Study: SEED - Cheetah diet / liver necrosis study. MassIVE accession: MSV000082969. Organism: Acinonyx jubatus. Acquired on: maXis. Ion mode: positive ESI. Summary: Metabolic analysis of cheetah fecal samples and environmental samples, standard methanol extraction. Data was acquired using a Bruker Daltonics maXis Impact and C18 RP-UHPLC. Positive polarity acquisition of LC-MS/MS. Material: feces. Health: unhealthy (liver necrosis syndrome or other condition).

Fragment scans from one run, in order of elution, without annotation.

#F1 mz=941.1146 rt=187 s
mass/charge: 101.069; 155.080; 171.074; 186.086; 187.069; 226.116; 266.111; 309.152; 315.125; 337.150; 339.162; 372.148; 394.169; 451.191; 474.225; 540.236; 543.251; 579.243; 597.258; 598.260; 659.338; 671.334; 671.840; 713.361; 742.367; 756.367; 756.870; 757.371; 758.404; 817.069; 817.398; 836.074; 836.407; 836.740; 879.099; 941.113
Abund: 0.108; 0.084; 0.089; 0.077; 0.167; 0.088; 0.072; 0.072; 0.123; 0.078; 0.089; 0.166; 0.159; 0.078; 0.263; 0.147; 0.079; 0.090; 0.202; 0.077; 0.138; 0.114; 0.086; 0.093; 0.079; 0.553; 0.415; 0.169; 0.096; 0.097; 0.137; 0.077; 0.086; 0.081; 0.076; 1.000

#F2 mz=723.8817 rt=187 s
mass/charge: 86.095; 143.117; 155.079; 171.075; 171.112; 172.070; 173.090; 189.094; 211.178; 228.132; 239.173; 240.133; 257.159; 268.129; 285.153; 297.154; 325.148; 342.174; 343.178; 353.215; 398.199; 410.236; 411.239; 411.723; 427.262; 428.266; 438.232; 455.257; 496.755; 497.259; 497.758; 555.285; 612.308; 613.311; 721.381; 723.882
Abund: 0.242; 0.368; 0.185; 0.286; 0.260; 0.539; 0.159; 0.373; 0.633; 0.331; 0.320; 0.169; 0.161; 0.240; 0.623; 0.165; 0.493; 1.000; 0.186; 0.551; 0.193; 0.907; 0.164; 0.199; 0.926; 0.189; 0.435; 0.444; 0.581; 0.328; 0.163; 0.251; 0.563; 0.188; 0.147; 0.182

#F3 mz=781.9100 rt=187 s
mass/charge: 129.065; 155.081; 169.132; 171.075; 173.089; 188.101; 197.127; 200.101; 228.132; 229.128; 242.147; 257.123; 258.125; 268.163; 270.143; 271.173; 299.170; 325.185; 341.178; 342.210; 343.213; 370.205; 371.209; 399.217; 425.212; 441.243; 442.238; 469.236; 597.312; 597.812; 598.315; 639.340; 710.373; 725.387; 726.391; 781.909
Abund: 0.119; 0.135; 0.148; 0.406; 0.092; 0.096; 0.282; 0.145; 0.099; 0.183; 0.185; 0.767; 0.127; 0.307; 0.321; 0.091; 0.196; 0.219; 0.214; 1.000; 0.226; 0.742; 0.118; 0.102; 0.154; 0.101; 0.283; 0.242; 0.863; 0.531; 0.183; 0.148; 0.103; 0.521; 0.203; 0.340

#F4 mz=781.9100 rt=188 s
mass/charge: 129.065; 143.080; 155.079; 169.132; 171.075; 186.085; 188.102; 197.126; 200.100; 212.100; 228.133; 229.128; 242.149; 257.122; 258.125; 268.163; 270.143; 299.169; 325.184; 341.180; 342.211; 343.214; 370.205; 371.206; 425.212; 441.242; 442.238; 469.236; 597.312; 597.814; 598.311; 611.347; 639.338; 725.385; 726.391; 781.906
Abund: 0.189; 0.121; 0.168; 0.145; 0.495; 0.120; 0.112; 0.298; 0.236; 0.102; 0.140; 0.163; 0.175; 0.701; 0.109; 0.316; 0.409; 0.229; 0.260; 0.215; 1.000; 0.202; 0.539; 0.122; 0.208; 0.177; 0.312; 0.214; 0.760; 0.527; 0.180; 0.107; 0.209; 0.580; 0.168; 0.305

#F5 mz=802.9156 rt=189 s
mass/charge: 70.063; 86.060; 120.080; 155.079; 169.132; 171.075; 173.090; 187.068; 268.126; 325.148; 329.185; 339.199; 340.201; 357.177; 367.195; 368.199; 397.166; 405.159; 424.214; 493.235; 502.210; 511.249; 535.239; 556.315; 592.298; 624.853; 625.354; 703.334; 709.883; 710.385; 710.887; 711.387; 752.433; 800.374; 800.888; 802.914
Abund: 0.115; 0.127; 0.138; 0.154; 0.220; 0.329; 0.073; 0.090; 0.178; 0.070; 0.095; 0.297; 0.094; 0.097; 0.220; 0.077; 0.078; 0.072; 0.167; 0.073; 0.191; 0.077; 0.073; 0.080; 0.120; 0.175; 0.084; 0.110; 1.000; 0.829; 0.339; 0.087; 0.111; 0.070; 0.114; 0.390

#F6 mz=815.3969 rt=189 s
mass/charge: 70.064; 120.079; 127.085; 155.080; 171.074; 171.111; 173.091; 189.084; 252.130; 268.125; 274.100; 284.122; 315.130; 325.148; 353.180; 372.148; 381.173; 396.184; 438.195; 440.213; 446.184; 468.203; 485.227; 493.273; 509.270; 521.266; 522.269; 543.235; 544.238; 566.278; 578.284; 600.256; 601.260; 613.290; 726.372; 815.406
Abund: 0.202; 0.124; 0.264; 0.563; 0.131; 0.103; 0.150; 0.128; 0.170; 0.118; 0.208; 0.270; 0.104; 0.158; 0.143; 0.108; 0.351; 0.148; 0.184; 0.136; 0.332; 0.116; 0.119; 0.104; 0.148; 0.596; 0.158; 1.000; 0.181; 0.104; 0.306; 0.344; 0.147; 0.255; 0.161; 0.222

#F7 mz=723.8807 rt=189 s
mass/charge: 129.100; 155.081; 171.076; 173.091; 189.088; 228.131; 254.148; 257.159; 260.121; 272.160; 285.153; 299.168; 311.172; 325.221; 342.174; 353.215; 354.215; 356.189; 410.238; 427.263; 436.251; 437.249; 441.242; 452.285; 454.260; 455.258; 456.261; 509.301; 526.327; 536.315; 554.324; 555.324; 556.303; 569.326; 571.304; 610.351
Abund: 0.212; 0.355; 0.255; 0.617; 0.314; 0.250; 0.607; 0.184; 0.804; 0.273; 0.388; 0.198; 0.230; 0.310; 0.379; 0.672; 0.183; 0.200; 0.529; 0.897; 0.203; 0.506; 0.260; 0.204; 0.438; 0.886; 0.197; 0.383; 0.649; 0.409; 1.000; 0.218; 0.188; 0.392; 0.627; 0.428

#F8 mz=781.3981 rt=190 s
mass/charge: 86.095; 171.075; 172.071; 240.133; 241.117; 258.143; 268.128; 285.154; 286.138; 353.217; 354.204; 394.171; 400.181; 410.239; 412.182; 439.193; 440.176; 457.203; 458.206; 468.243; 496.758; 497.261; 507.254; 525.265; 526.266; 542.290; 543.292; 552.275; 553.259; 554.264; 555.285; 570.284; 571.286; 612.307; 613.311; 781.396
Abund: 0.514; 0.297; 0.434; 0.306; 0.582; 0.283; 0.313; 0.565; 0.517; 0.417; 0.326; 0.207; 0.280; 0.201; 0.329; 0.202; 0.825; 1.000; 0.239; 0.256; 0.679; 0.346; 0.287; 0.872; 0.242; 0.819; 0.233; 0.281; 0.828; 0.203; 0.420; 0.957; 0.301; 0.928; 0.313; 0.292

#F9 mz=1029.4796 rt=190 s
mass/charge: 155.080; 171.076; 268.129; 270.108; 300.117; 329.168; 329.669; 339.165; 396.186; 397.181; 471.723; 509.234; 511.249; 540.237; 584.285; 584.789; 585.290; 657.329; 658.333; 666.277; 679.335; 684.290; 685.295; 785.385; 786.381; 807.048; 807.381; 807.718; 811.363; 811.868; 824.377; 938.776; 939.109; 939.446; 939.779; 942.442
Abund: 0.157; 0.361; 0.226; 0.249; 0.202; 0.425; 0.171; 0.337; 0.417; 0.155; 0.164; 0.178; 0.161; 0.173; 1.000; 0.540; 0.255; 0.851; 0.278; 0.157; 0.441; 0.426; 0.176; 0.267; 0.190; 0.247; 0.329; 0.198; 0.167; 0.161; 0.169; 0.603; 0.930; 0.789; 0.395; 0.198

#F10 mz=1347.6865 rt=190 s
mass/charge: 436.213; 493.242; 539.317; 542.260; 550.262; 564.277; 596.338; 621.296; 622.297; 655.304; 675.390; 693.393; 694.402; 695.394; 752.355; 753.359; 754.357; 806.431; 809.376; 810.376; 811.386; 863.458; 864.471; 1019.509; 1020.500; 1031.550; 1076.525; 1088.569; 1141.581; 1142.591; 1159.604; 1160.613; 1161.622; 1162.619; 1177.587; 1347.683
Abund: 0.010; 0.014; 0.011; 0.010; 0.010; 0.018; 0.019; 0.050; 0.014; 0.019; 0.010; 0.027; 0.012; 0.010; 0.187; 0.060; 0.028; 0.012; 0.119; 0.049; 0.020; 0.020; 0.012; 0.026; 0.011; 0.015; 0.022; 0.018; 0.010; 0.011; 0.070; 0.036; 0.020; 0.012; 0.012; 1.000

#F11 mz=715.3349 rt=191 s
mass/charge: 70.063; 86.060; 86.094; 115.086; 120.079; 127.087; 143.081; 143.117; 147.074; 155.080; 171.076; 172.076; 173.089; 181.098; 183.148; 188.102; 189.088; 212.104; 226.118; 257.163; 260.122; 261.122; 269.120; 283.137; 287.136; 300.127; 326.144; 355.195; 382.210; 384.220; 446.214; 471.258; 472.249; 483.260; 577.255; 625.311
Abund: 0.121; 0.179; 0.096; 0.152; 0.185; 0.164; 0.289; 0.127; 0.193; 0.264; 0.588; 0.131; 0.333; 0.101; 0.110; 0.158; 0.416; 0.092; 0.177; 0.095; 1.000; 0.224; 0.087; 0.098; 0.088; 0.087; 0.169; 0.126; 0.117; 0.081; 0.086; 0.157; 0.128; 0.110; 0.172; 0.085

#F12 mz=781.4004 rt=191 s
mass/charge: 86.096; 143.117; 171.076; 172.071; 240.134; 241.118; 258.145; 268.129; 285.156; 286.141; 353.218; 354.202; 394.171; 400.182; 410.240; 412.183; 440.177; 457.204; 458.207; 468.245; 496.761; 497.261; 507.256; 525.265; 526.268; 542.293; 543.297; 552.276; 553.261; 554.264; 555.287; 570.288; 571.288; 612.308; 613.313; 781.399
Abund: 0.522; 0.245; 0.270; 0.429; 0.317; 0.689; 0.243; 0.385; 0.564; 0.520; 0.519; 0.322; 0.254; 0.300; 0.209; 0.323; 0.787; 1.000; 0.222; 0.232; 0.619; 0.307; 0.268; 0.909; 0.236; 0.684; 0.224; 0.270; 0.676; 0.249; 0.421; 0.771; 0.235; 0.894; 0.252; 0.243

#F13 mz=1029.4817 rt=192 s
mass/charge: 155.083; 171.076; 270.109; 300.117; 329.172; 329.669; 339.166; 381.174; 396.186; 471.727; 509.235; 511.251; 540.243; 584.289; 584.793; 585.292; 621.280; 621.781; 657.330; 658.334; 666.284; 679.340; 680.344; 684.296; 785.387; 807.388; 807.720; 811.369; 811.869; 840.381; 938.778; 939.112; 939.451; 939.782; 940.113; 942.446
Abund: 0.267; 0.448; 0.341; 0.348; 0.359; 0.228; 0.437; 0.233; 0.591; 0.330; 0.387; 0.255; 0.234; 0.979; 0.519; 0.298; 0.400; 0.323; 0.956; 0.299; 0.221; 0.943; 0.401; 0.420; 0.375; 0.294; 0.237; 0.499; 0.369; 0.224; 0.695; 1.000; 0.655; 0.383; 0.234; 0.455

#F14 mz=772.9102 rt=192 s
mass/charge: 70.064; 127.087; 155.082; 159.075; 171.076; 173.092; 175.118; 187.072; 189.088; 226.118; 235.109; 258.108; 283.139; 284.123; 297.155; 303.176; 341.146; 354.178; 394.173; 465.206; 483.218; 503.293; 507.254; 513.312; 522.234; 531.801; 540.240; 570.334; 571.337; 615.846; 616.348; 616.850; 644.360; 644.860; 679.885; 772.911
Abund: 0.377; 0.323; 0.472; 0.187; 0.244; 0.209; 0.217; 0.352; 0.217; 0.766; 0.184; 0.208; 0.214; 0.203; 0.222; 0.254; 0.210; 0.236; 0.243; 0.233; 0.442; 0.285; 0.211; 0.194; 0.205; 0.340; 0.490; 0.476; 0.197; 0.572; 0.513; 0.198; 0.325; 0.260; 0.208; 1.000

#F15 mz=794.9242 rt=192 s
mass/charge: 70.064; 127.086; 143.080; 155.081; 169.133; 171.076; 173.092; 187.108; 189.087; 197.129; 226.155; 230.113; 252.140; 254.149; 284.125; 323.210; 329.190; 351.203; 352.207; 408.224; 495.263; 537.265; 556.320; 624.861; 625.356; 653.866; 692.887; 701.892; 702.393; 702.895; 703.398; 752.438; 792.391; 792.890; 793.390; 794.925
Abund: 0.065; 0.044; 0.049; 0.293; 0.143; 0.050; 0.120; 0.042; 0.075; 0.052; 0.068; 0.043; 0.053; 0.073; 0.048; 0.198; 0.057; 0.202; 0.041; 0.085; 0.053; 0.063; 0.052; 0.122; 0.095; 0.044; 0.045; 1.000; 0.694; 0.349; 0.064; 0.130; 0.195; 0.134; 0.069; 0.240

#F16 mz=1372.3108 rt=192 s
mass/charge: 155.084; 175.118; 187.074; 297.123; 303.182; 372.149; 394.177; 503.242; 540.246; 580.245; 597.264; 616.309; 657.328; 658.328; 666.285; 667.267; 684.293; 685.300; 785.391; 898.476; 1001.444; 1106.578; 1129.491; 1167.576; 1168.575; 1210.073; 1210.576; 1238.593; 1240.084; 1267.597; 1281.574; 1299.585; 1300.596; 1365.969; 1366.635; 1372.306
Abund: 0.038; 0.057; 0.039; 0.042; 0.052; 0.091; 0.077; 0.047; 0.050; 0.042; 0.064; 0.048; 0.193; 0.045; 0.100; 0.061; 0.171; 0.069; 0.073; 0.084; 0.040; 0.057; 0.055; 0.102; 0.071; 0.044; 0.050; 0.045; 0.039; 0.047; 0.038; 0.092; 0.078; 0.045; 0.039; 1.000

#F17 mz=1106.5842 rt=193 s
mass/charge: 127.086; 155.081; 183.146; 244.129; 268.129; 311.170; 325.151; 329.179; 341.219; 398.243; 414.200; 415.207; 426.237; 493.241; 511.251; 511.322; 512.253; 513.258; 539.324; 568.274; 569.275; 570.278; 578.331; 596.340; 675.373; 693.391; 778.414; 779.414; 835.430; 836.435; 863.463; 936.480; 937.473; 1031.558; 1088.577; 1106.586
Abund: 0.013; 0.036; 0.015; 0.027; 0.014; 0.023; 0.020; 0.022; 0.014; 0.017; 0.048; 0.017; 0.032; 0.022; 0.590; 0.015; 0.149; 0.034; 0.014; 0.340; 0.107; 0.024; 0.022; 0.031; 0.016; 0.040; 0.049; 0.031; 0.055; 0.018; 0.034; 0.030; 0.016; 0.023; 0.014; 1.000

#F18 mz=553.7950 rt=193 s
mass/charge: 70.065; 86.096; 120.079; 127.087; 129.102; 143.118; 155.081; 157.098; 169.097; 171.078; 171.111; 183.149; 187.107; 211.110; 212.104; 215.139; 226.118; 228.135; 240.171; 244.130; 254.150; 268.127; 268.163; 272.159; 301.153; 311.173; 325.148; 325.224; 398.239; 408.224; 414.198; 415.201; 493.243; 511.250; 511.320; 512.253
Abund: 0.434; 0.176; 0.097; 0.405; 0.100; 0.609; 1.000; 0.114; 0.145; 0.201; 0.220; 0.236; 0.444; 0.113; 0.099; 0.094; 0.169; 0.096; 0.109; 0.457; 0.313; 0.305; 0.130; 0.147; 0.130; 0.242; 0.135; 0.111; 0.092; 0.179; 0.369; 0.104; 0.139; 0.451; 0.094; 0.168

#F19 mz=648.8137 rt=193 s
mass/charge: 70.066; 86.059; 86.096; 115.086; 120.081; 143.081; 143.118; 153.101; 155.081; 166.086; 171.077; 171.112; 177.103; 187.109; 189.087; 198.123; 223.109; 226.119; 268.132; 283.138; 285.157; 325.153; 339.165; 396.186; 401.219; 410.236; 412.182; 431.199; 438.195; 448.215; 453.212; 481.239; 509.238; 510.239; 618.289; 619.295
Abund: 0.224; 0.253; 0.292; 0.258; 0.450; 0.238; 0.434; 0.171; 0.375; 0.809; 1.000; 0.273; 0.183; 0.168; 0.202; 0.209; 0.487; 0.577; 0.260; 0.254; 0.507; 0.247; 0.496; 0.458; 0.204; 0.179; 0.189; 0.184; 0.238; 0.436; 0.188; 0.293; 0.947; 0.368; 0.957; 0.344

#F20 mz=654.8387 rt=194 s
mass/charge: 70.065; 120.080; 127.087; 129.102; 143.081; 143.117; 155.081; 157.096; 171.076; 171.111; 172.109; 173.091; 189.087; 212.103; 240.134; 240.170; 258.146; 268.167; 297.192; 299.210; 325.187; 326.178; 339.202; 352.150; 396.261; 397.265; 424.255; 425.262; 476.737; 481.279; 499.288; 500.287; 512.319; 522.302; 540.312; 580.347
Abund: 0.171; 0.082; 0.063; 0.134; 0.068; 0.066; 0.411; 0.068; 0.072; 0.059; 0.074; 0.072; 0.068; 0.071; 0.099; 0.080; 0.099; 0.251; 0.058; 0.061; 0.321; 0.061; 0.075; 0.068; 0.219; 0.058; 0.261; 0.075; 0.071; 0.112; 1.000; 0.249; 0.072; 0.066; 0.061; 0.100

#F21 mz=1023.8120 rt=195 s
mass/charge: 155.081; 171.076; 284.125; 300.119; 381.178; 382.179; 438.198; 463.729; 471.729; 472.227; 472.724; 493.242; 509.237; 613.287; 613.789; 614.301; 621.282; 651.347; 663.342; 664.348; 679.342; 680.342; 701.344; 767.401; 803.371; 803.870; 804.376; 811.366; 811.865; 831.878; 832.383; 840.382; 926.449; 927.446; 942.446; 943.451
Abund: 0.223; 0.177; 0.415; 0.380; 0.699; 0.162; 0.426; 0.305; 0.446; 0.288; 0.168; 0.341; 0.496; 0.723; 0.405; 0.183; 0.262; 0.193; 0.471; 0.225; 1.000; 0.419; 0.218; 0.309; 0.446; 0.352; 0.190; 0.365; 0.295; 0.232; 0.185; 0.175; 0.274; 0.175; 0.627; 0.415

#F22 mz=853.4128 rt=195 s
mass/charge: 86.059; 120.080; 129.102; 143.082; 147.077; 155.082; 157.095; 171.077; 173.093; 189.086; 214.119; 242.114; 246.147; 268.128; 313.188; 325.153; 341.182; 342.181; 343.193; 370.205; 398.204; 399.224; 400.221; 415.190; 487.251; 488.254; 523.252; 580.277; 596.291; 695.334; 695.825; 730.842; 731.334; 748.359; 805.381; 851.497
Abund: 0.123; 0.271; 0.111; 0.170; 0.226; 0.271; 0.118; 0.515; 0.251; 0.206; 0.299; 1.000; 0.282; 0.105; 0.459; 0.108; 0.464; 0.127; 0.112; 0.100; 0.221; 0.151; 0.158; 0.108; 0.746; 0.165; 0.219; 0.101; 0.110; 0.144; 0.111; 0.194; 0.108; 0.175; 0.336; 0.221

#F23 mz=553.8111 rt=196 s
mass/charge: 70.065; 72.081; 86.096; 110.070; 115.085; 127.086; 129.102; 136.077; 137.059; 143.081; 151.039; 155.082; 157.098; 171.076; 172.108; 173.090; 179.071; 181.051; 185.093; 187.108; 188.111; 197.130; 212.101; 226.120; 226.154; 254.150; 255.151; 274.138; 283.140; 325.189; 325.226; 353.219; 354.210; 382.208; 410.235; 424.293
Abund: 0.172; 0.064; 0.090; 0.048; 0.058; 0.055; 0.094; 0.049; 0.154; 0.044; 0.123; 0.236; 0.080; 0.052; 0.062; 0.060; 0.073; 0.122; 0.143; 1.000; 0.104; 0.060; 0.058; 0.102; 0.138; 0.316; 0.082; 0.121; 0.052; 0.048; 0.142; 0.172; 0.102; 0.074; 0.050; 0.044

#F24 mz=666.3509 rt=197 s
mass/charge: 70.064; 86.058; 86.096; 120.080; 127.086; 129.102; 136.075; 143.118; 153.102; 155.082; 171.078; 171.112; 173.092; 174.099; 175.110; 181.095; 183.151; 187.111; 189.087; 193.097; 198.124; 207.113; 212.101; 226.119; 230.114; 268.131; 311.173; 329.182; 400.219; 401.212; 439.231; 493.237; 510.268; 536.289; 564.280; 621.295
Abund: 0.105; 0.043; 0.088; 0.059; 0.085; 0.055; 0.047; 0.091; 0.056; 0.178; 0.060; 0.065; 1.000; 0.059; 0.058; 0.042; 0.041; 0.071; 0.088; 0.040; 0.049; 0.043; 0.041; 0.156; 0.054; 0.049; 0.040; 0.044; 0.397; 0.040; 0.042; 0.053; 0.039; 0.066; 0.039; 0.079

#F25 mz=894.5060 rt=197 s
mass/charge: 101.070; 129.102; 155.081; 157.095; 173.092; 189.088; 226.156; 229.154; 230.160; 254.150; 257.124; 285.157; 302.181; 311.174; 337.187; 365.188; 382.216; 382.245; 383.233; 410.240; 413.215; 467.261; 482.299; 483.301; 510.272; 538.293; 555.328; 567.293; 638.366; 648.347; 649.334; 650.330; 666.358; 667.359; 668.360; 894.506
Abund: 0.069; 0.051; 0.089; 0.060; 0.137; 0.066; 0.093; 0.412; 0.057; 0.109; 0.226; 0.207; 0.083; 0.110; 0.057; 0.057; 0.059; 0.077; 0.064; 0.101; 0.172; 0.085; 0.507; 0.130; 0.052; 0.064; 0.098; 0.099; 0.104; 0.086; 0.133; 0.057; 1.000; 0.351; 0.079; 0.384

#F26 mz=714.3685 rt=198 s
mass/charge: 86.060; 86.096; 143.081; 143.118; 171.076; 171.113; 172.081; 175.120; 188.103; 272.124; 300.120; 301.122; 334.142; 339.169; 357.141; 419.195; 442.231; 447.189; 470.226; 471.268; 476.216; 504.210; 505.214; 528.288; 589.300; 590.302; 617.292; 618.298; 624.313; 629.314; 629.816; 630.317; 630.820; 641.338; 642.340; 643.342
Abund: 0.083; 0.037; 0.112; 0.187; 0.341; 0.039; 0.035; 0.079; 0.073; 0.104; 0.622; 0.078; 0.044; 0.046; 0.051; 0.096; 0.052; 0.124; 0.046; 0.042; 0.051; 0.111; 0.037; 0.073; 0.231; 0.066; 0.155; 0.059; 0.076; 0.631; 0.508; 0.147; 0.049; 1.000; 0.351; 0.070

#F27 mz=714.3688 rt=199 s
mass/charge: 86.059; 86.096; 120.080; 129.100; 136.078; 143.081; 143.118; 155.082; 171.077; 171.114; 172.080; 173.092; 175.118; 187.110; 189.088; 207.111; 226.118; 272.127; 297.162; 300.120; 301.124; 339.170; 357.144; 447.188; 467.227; 504.211; 528.294; 589.301; 617.293; 624.313; 629.315; 629.816; 630.319; 641.339; 642.340; 643.344
Abund: 0.168; 0.112; 0.084; 0.064; 0.085; 0.205; 0.183; 0.068; 0.485; 0.066; 0.065; 0.107; 0.119; 0.079; 0.126; 0.063; 0.080; 0.141; 0.058; 0.640; 0.118; 0.062; 0.070; 0.126; 0.070; 0.124; 0.072; 0.221; 0.126; 0.081; 0.477; 0.381; 0.163; 1.000; 0.397; 0.105

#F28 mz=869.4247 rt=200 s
mass/charge: 70.064; 127.088; 155.082; 171.076; 173.092; 183.151; 189.088; 226.120; 242.079; 242.149; 260.160; 268.132; 412.220; 430.232; 431.233; 479.263; 485.199; 493.279; 494.744; 495.243; 503.213; 542.224; 543.268; 543.767; 544.271; 560.236; 571.779; 572.281; 628.332; 653.325; 671.338; 672.338; 738.343; 756.353; 757.346; 813.384
Abund: 0.084; 0.206; 0.304; 0.118; 0.143; 0.100; 0.182; 0.123; 0.095; 0.091; 0.122; 0.117; 0.080; 0.697; 0.169; 0.096; 0.240; 0.096; 0.097; 0.101; 0.134; 0.080; 1.000; 0.593; 0.204; 0.086; 0.179; 0.123; 0.144; 0.096; 0.424; 0.116; 0.089; 0.159; 0.080; 0.120

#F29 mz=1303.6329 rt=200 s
mass/charge: 155.081; 260.158; 317.185; 404.142; 412.215; 430.231; 431.231; 485.196; 503.212; 524.206; 542.228; 560.240; 642.801; 671.337; 672.337; 728.355; 738.354; 756.350; 757.349; 813.367; 814.362; 981.470; 982.477; 1023.519; 1024.026; 1052.026; 1052.539; 1053.047; 1085.536; 1086.530; 1102.085; 1142.548; 1143.573; 1248.626; 1294.132; 1303.635
Abund: 0.029; 0.050; 0.036; 0.029; 0.041; 0.353; 0.076; 0.042; 0.053; 0.039; 0.033; 0.037; 0.029; 0.271; 0.096; 0.033; 0.053; 0.071; 0.033; 0.062; 0.046; 0.053; 0.030; 0.052; 0.044; 0.058; 0.084; 0.043; 0.101; 0.081; 0.033; 0.073; 0.029; 0.031; 0.035; 1.000

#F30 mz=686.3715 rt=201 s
mass/charge: 70.065; 86.096; 127.086; 143.119; 155.082; 158.092; 169.134; 171.076; 171.114; 173.094; 175.119; 187.074; 197.130; 226.155; 254.149; 266.115; 284.125; 286.151; 311.172; 337.189; 338.192; 339.240; 355.199; 365.182; 394.209; 399.190; 422.205; 423.207; 525.304; 528.292; 553.314; 553.818; 554.315; 610.829; 612.313; 624.348
Abund: 0.332; 0.140; 0.191; 0.221; 0.468; 0.145; 1.000; 0.486; 0.181; 0.163; 0.376; 0.136; 0.226; 0.135; 0.440; 0.494; 0.217; 0.149; 0.170; 0.653; 0.143; 0.143; 0.194; 0.379; 0.178; 0.200; 0.709; 0.151; 0.184; 0.168; 0.846; 0.490; 0.147; 0.188; 0.141; 0.147
